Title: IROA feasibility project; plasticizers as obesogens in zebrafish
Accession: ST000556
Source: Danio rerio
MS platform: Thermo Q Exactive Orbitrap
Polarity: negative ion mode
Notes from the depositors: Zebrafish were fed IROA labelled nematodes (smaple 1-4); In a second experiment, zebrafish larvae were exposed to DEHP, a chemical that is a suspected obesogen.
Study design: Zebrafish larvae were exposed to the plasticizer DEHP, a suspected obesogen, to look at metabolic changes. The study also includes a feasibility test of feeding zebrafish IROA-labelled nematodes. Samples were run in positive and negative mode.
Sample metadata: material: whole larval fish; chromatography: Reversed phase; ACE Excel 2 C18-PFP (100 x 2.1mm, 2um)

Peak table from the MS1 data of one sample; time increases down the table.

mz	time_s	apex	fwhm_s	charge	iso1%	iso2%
498.831	39	9.1e4	2	-	-	-
736.751	39	8.9e4	1	-	-	-
212.920	39	8.6e4	2	-	-	-
872.725	39	8.0e4	1	-	-	-
322.882	39	7.1e4	2	-	-	-
480.839	39	7.0e4	2	-	-	-
496.813	39	4.9e4	2	-	-	-
548.826	39	4.5e4	2	-	-	-
718.765	39	4.4e4	1	-	-	-
780.779	39	4.0e4	1	-	-	-
564.800	39	3.4e4	1	-	-	-
522.814	39	3.2e4	2	-	-	-
428.826	39	3.2e4	1	-	-	-
848.765	39	3.0e4	1	-	-	-
97.011	39	2.5e4	2	-	-	-
306.907	39	1.9e5	3	-	-	-
584.808	39	1.9e5	2	1	18	40
680.822	39	1.4e5	2	1	20	26
516.818	39	1.4e5	1	-	-	-
456.869	39	1.3e5	2	-	-	-
296.882	39	1.1e5	2	-	-	-
366.870	39	1.1e5	2	-	-	-
856.761	39	1.0e5	2	-	-	-
668.769	39	9.3e4	1	-	-	-
448.831	39	7.0e4	1	-	-	-
600.782	39	5.9e4	1	-	-	-
722.776	39	5.6e4	1	-	-	-
344.890	39	5.4e4	2	-	-	-
430.842	39	5.1e4	2	-	-	-
582.788	39	4.8e4	1	-	-	-
650.776	39	4.3e4	2	-	-	-
229.060	39	4.3e4	2	-	-	-
478.852	39	4.2e4	2	-	-	-
858.749	39	4.1e4	1	-	-	-
380.843	39	3.3e4	1	-	-	-
830.752	39	3.2e4	1	-	-	-
474.846	39	3.0e4	1	-	-	-
752.731	39	3.0e4	1	-	-	-
870.712	39	2.9e4	1	-	-	-
234.049	39	2.9e4	1	-	-	-
590.827	39	2.8e4	2	-	-	-
956.686	39	2.6e4	1	-	-	-
450.831	39	2.5e4	1	-	-	-
532.791	39	2.5e4	1	-	-	-
854.730	39	2.5e4	1	-	-	-
362.855	40	8.3e4	2	-	-	-
270.889	40	7.6e4	1	-	-	-
254.916	40	6.3e4	1	-	-	-
696.794	40	5.0e4	2	-	-	-
518.818	40	4.8e4	2	-	-	-
820.713	40	4.4e4	1	-	-	-
286.864	40	4.1e4	1	-	-	-
284.927	40	3.3e4	2	-	-	-
665.850	40	3.3e4	2	-	-	-
670.768	40	3.3e4	1	-	-	-
514.802	40	3.2e4	1	-	-	-
525.947	40	3.2e4	1	-	-	-
186.930	40	1.3e5	2	-	-	-
358.026	40	8.8e4	1	-	-	-
373.997	40	7.0e4	1	-	-	-
327.992	40	6.7e4	1	-	-	-
390.870	40	6.4e4	2	-	-	-
244.031	40	5.2e4	1	-	-	-
395.981	40	5.1e4	2	-	-	-
441.987	40	4.8e4	1	-	-	-
509.971	40	4.8e4	1	-	-	-
312.020	40	4.2e4	1	-	-	-
426.010	40	3.4e4	1	-	-	-
593.935	40	3.2e4	1	-	-	-
411.953	40	3.1e4	1	-	-	-
290.036	40	1.8e5	2	-	-	-
306.010	40	6.6e4	2	-	-	-
506.806	40	4.7e4	1	-	-	-
389.971	40	3.3e4	1	-	-	-
590.768	40	3.1e4	1	-	-	-
144.954	40	3.0e4	2	-	-	-
472.844	40	2.7e4	1	-	-	-
100.964	40	2.6e4	2	-	-	-
207.999	40	1.8e5	1	-	-	-
354.861	40	1.7e5	1	-	-	-
286.876	40	1.2e5	1	-	-	-
322.915	40	1.2e5	1	-	-	-
406.875	40	1.2e5	1	-	-	-
422.848	40	1.0e5	1	-	-	-
240.010	40	9.7e4	1	-	-	-
323.971	40	6.6e4	1	-	-	-
307.997	40	6.5e4	1	-	-	-
282.013	40	5.0e4	2	-	-	-
275.986	40	4.4e4	1	-	-	-
370.834	40	3.9e4	1	-	-	-
300.931	40	3.7e4	1	-	-	-
202.904	40	3.2e4	2	-	-	-
188.944	40	3.1e4	4	-	-	-
255.983	40	3.0e4	1	-	-	-
398.852	40	2.9e4	1	-	-	-
342.984	40	2.7e4	1	-	-	-
187.996	40	1.9e5	1	-	-	-
216.012	40	1.9e5	1	-	-	-
199.033	40	1.6e5	1	-	-	-
276.935	40	1.3e5	1	-	-	-
241.091	40	1.3e5	1	-	-	-
225.062	40	1.3e5	1	-	-	-
316.907	40	1.0e5	1	-	-	-
342.007	40	8.1e4	1	-	-	-
368.878	40	7.6e4	1	-	-	-
327.008	40	7.4e4	1	-	-	-
176.044	40	6.9e4	1	-	-	-
298.916	40	6.6e4	1	-	-	-
231.986	40	6.2e4	1	-	-	-
186.938	40	5.8e4	1	-	-	-
182.929	40	5.2e4	1	-	-	-
244.934	40	5.1e4	2	-	-	-
214.934	40	4.9e4	1	-	-	-
307.956	40	3.8e4	1	-	-	-
238.901	40	3.7e4	1	-	-	-
137.035	40	2.8e4	1	-	-	-
300.889	41	1.6e5	1	-	-	-
172.958	41	1.5e5	2	-	-	-
230.092	41	1.3e5	1	-	-	-
136.962	41	1.3e5	1	-	-	-
239.968	41	1.2e5	1	-	-	-
212.020	41	1.1e5	1	-	-	-
74.024	41	8.8e4	1	-	-	-
118.942	41	8.6e4	1	-	-	-
448.875	41	8.2e4	1	-	-	-
266.906	41	8.2e4	1	-	-	-
218.963	41	7.5e4	1	-	-	-
432.902	41	7.1e4	1	-	-	-
289.995	41	6.6e4	1	-	-	-
282.879	41	6.3e4	1	-	-	-
291.981	41	6.3e4	1	-	-	-
224.911	41	5.8e4	1	-	-	-
409.954	41	5.1e4	1	-	-	-
278.929	41	3.9e4	1	-	-	-
99.019	41	3.5e4	2	-	-	-
226.918	41	3.1e4	1	-	-	-
334.850	41	2.6e4	1	-	-	-
328.904	41	1.9e5	1	-	-	-
161.994	41	1.8e5	1	-	-	-
472.820	41	1.7e5	1	-	-	-
259.970	41	1.4e5	1	-	-	-
237.054	41	1.2e5	2	-	-	-
370.868	41	1.2e5	2	-	-	-
104.954	41	1.1e5	4	-	-	-
114.019	41	9.4e4	4	-	-	-
251.005	41	7.5e4	1	-	-	-
222.916	41	7.3e4	1	-	-	-
214.892	41	7.0e4	1	-	-	-
592.775	41	6.7e4	1	-	-	-
190.038	41	5.7e4	1	-	-	-
163.991	41	5.7e4	1	-	-	-
488.793	41	5.4e4	1	-	-	-
370.999	41	5.2e4	2	-	-	-
140.986	41	5.2e4	3	-	-	-
379.928	41	5.1e4	1	-	-	-
498.941	41	4.7e4	1	-	-	-
373.920	41	4.2e4	1	-	-	-
318.877	41	4.1e4	1	-	-	-
177.968	41	3.5e4	1	-	-	-
174.107	41	3.5e4	3	-	-	-
395.903	41	3.3e4	1	-	-	-
371.947	41	3.1e4	1	-	-	-
236.942	41	2.9e4	2	-	-	-
226.928	41	2.7e4	1	-	-	-
172.899	41	1.6e5	1	-	-	-
220.064	41	1.5e5	2	-	-	-
191.067	41	1.3e5	2	-	-	-
290.861	41	1.2e5	1	-	-	-
378.982	41	1.1e5	2	-	-	-
570.794	41	1.1e5	1	-	-	-
322.898	41	1.1e5	1	-	-	-
357.948	41	1.1e5	1	-	-	-
426.883	41	1.0e5	1	-	-	-
442.857	41	8.5e4	1	-	-	-
276.884	41	7.7e4	1	-	-	-
410.819	41	7.2e4	1	-	-	-
368.835	41	7.1e4	1	-	-	-
148.944	41	6.8e4	1	-	-	-
554.820	41	6.4e4	1	-	-	-
234.900	41	6.3e4	1	-	-	-
418.903	41	5.2e4	1	-	-	-
586.765	41	4.8e4	1	-	-	-
162.920	41	4.7e4	1	-	-	-
466.807	41	4.5e4	1	-	-	-
288.950	41	4.5e4	3	-	-	-
407.014	41	3.9e4	1	-	-	-
102.019	41	3.8e4	2	-	-	-
452.834	41	3.6e4	1	-	-	-
197.971	41	3.4e4	1	-	-	-
267.963	41	3.4e4	1	-	-	-
219.978	41	3.2e4	1	-	-	-
335.033	41	3.1e4	2	-	-	-
218.914	41	2.6e4	1	-	-	-
174.947	41	1.6e5	2	-	-	-
229.023	41	1.5e5	2	-	-	-
548.813	41	1.3e5	1	-	-	-
532.842	41	1.2e5	1	-	-	-
391.039	41	1.2e5	2	-	-	-
136.918	41	9.7e4	2	-	-	-
461.902	41	9.4e4	1	-	-	-
